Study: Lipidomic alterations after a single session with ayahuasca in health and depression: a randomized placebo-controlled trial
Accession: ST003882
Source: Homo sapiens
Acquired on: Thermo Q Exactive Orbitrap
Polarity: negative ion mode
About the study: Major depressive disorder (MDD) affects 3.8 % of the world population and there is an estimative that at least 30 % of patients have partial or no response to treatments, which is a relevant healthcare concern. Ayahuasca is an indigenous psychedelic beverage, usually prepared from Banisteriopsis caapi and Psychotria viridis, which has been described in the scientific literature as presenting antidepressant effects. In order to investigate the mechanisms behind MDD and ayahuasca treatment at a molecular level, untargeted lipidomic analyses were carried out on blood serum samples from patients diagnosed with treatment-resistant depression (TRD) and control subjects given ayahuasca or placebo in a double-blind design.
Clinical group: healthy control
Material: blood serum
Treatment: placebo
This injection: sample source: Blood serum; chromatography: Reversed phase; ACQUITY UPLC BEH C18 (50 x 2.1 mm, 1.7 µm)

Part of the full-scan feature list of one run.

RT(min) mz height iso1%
13.56 445.208 1.8e5 -
13.56 345.192 1.7e5 -
13.56 407.185 1.7e5 -
13.56 487.291 1.7e5 -
13.56 540.266 1.7e5 -
13.56 403.270 1.6e5 -
13.56 236.971 1.6e5 -
13.56 496.240 1.5e5 -
13.56 401.182 1.3e5 -
13.56 241.144 1.2e5 -
13.58 387.202 3.6e5 -
13.58 216.986 3.2e5 -
13.58 473.239 2.6e5 -
13.58 429.213 2.3e5 -
13.58 503.286 2.2e5 -
13.58 243.160 2.0e5 -
13.58 216.956 1.3e5 -
13.58 419.265 1.3e5 -
13.59 459.260 2.6e5 -
13.59 473.275 2.6e5 -
13.59 475.254 2.4e5 -
13.59 218.043 1.9e5 -
13.60 433.208 2.5e5 -
13.60 429.249 2.3e5 -
13.60 389.218 2.2e5 -
13.60 239.129 1.8e5 -
13.60 385.187 1.6e5 -
13.60 227.129 1.4e5 -
13.60 209.004 1.2e5 -
13.61 264.946 4.3e5 -
13.61 127.040 2.5e5 -
13.61 419.229 1.7e5 -
13.61 367.028 1.5e5 -
13.61 168.999 1.2e5 -
13.61 443.228 1.1e5 -
13.61 101.024 9.0e4 -
13.63 136.863 2.8e5 -
13.63 315.181 1.6e5 -
13.63 226.145 1.4e5 -
13.64 159.103 2.0e5 -
13.64 224.023 1.7e5 -
13.64 204.993 1.3e5 -
13.64 362.015 1.1e5 -
13.65 241.181 1.7e5 -
13.66 125.900 2.9e5 -
13.66 785.007 1.4e5 -
13.66 391.197 1.3e5 -
13.66 165.041 1.1e5 -
13.66 303.181 1.1e5 -
13.66 277.129 8.9e4 -
13.67 216.915 3.6e5 -
13.67 340.203 1.2e5 -
13.67 417.322 9.4e4 -
13.69 457.245 7.6e4 -
13.70 141.011 3.6e5 -
13.70 216.920 3.5e5 -
13.70 247.014 2.5e5 -
13.71 197.082 9.8e4 -
13.71 422.935 9.5e4 -
13.72 174.002 3.3e5 -
13.72 141.011 3.1e5 -
13.72 171.027 1.5e5 -
13.72 345.192 1.3e5 -
13.72 434.932 9.0e4 -
13.74 125.900 2.9e5 -
13.74 229.180 1.1e5 -
13.74 225.149 7.8e4 -
13.75 162.020 2.3e5 -
13.75 516.922 1.8e5 -
13.75 256.946 9.5e4 -
13.75 373.223 8.1e4 -
13.76 352.917 3.5e5 -
13.76 358.934 3.1e5 -
13.76 117.019 2.9e5 -
13.76 434.920 2.6e5 -
13.76 282.948 2.1e5 -
13.76 178.950 1.6e5 -
13.76 440.937 1.6e5 -
13.76 214.988 1.0e5 -
13.77 237.993 1.0e5 -
13.77 818.591 8.3e4 -
13.77 270.215 7.5e4 -
13.79 178.963 3.1e5 -
13.79 223.798 1.5e5 -
13.79 285.135 7.8e4 -
13.80 336.859 8.0e4 -
13.81 221.800 1.0e5 -
13.82 217.091 1.0e5 -
13.84 148.970 1.9e5 -
13.84 198.113 8.0e4 -
13.86 253.144 7.5e4 -
13.86 167.877 7.3e4 -
13.87 125.900 1.0e5 -
13.91 294.179 7.4e4 -
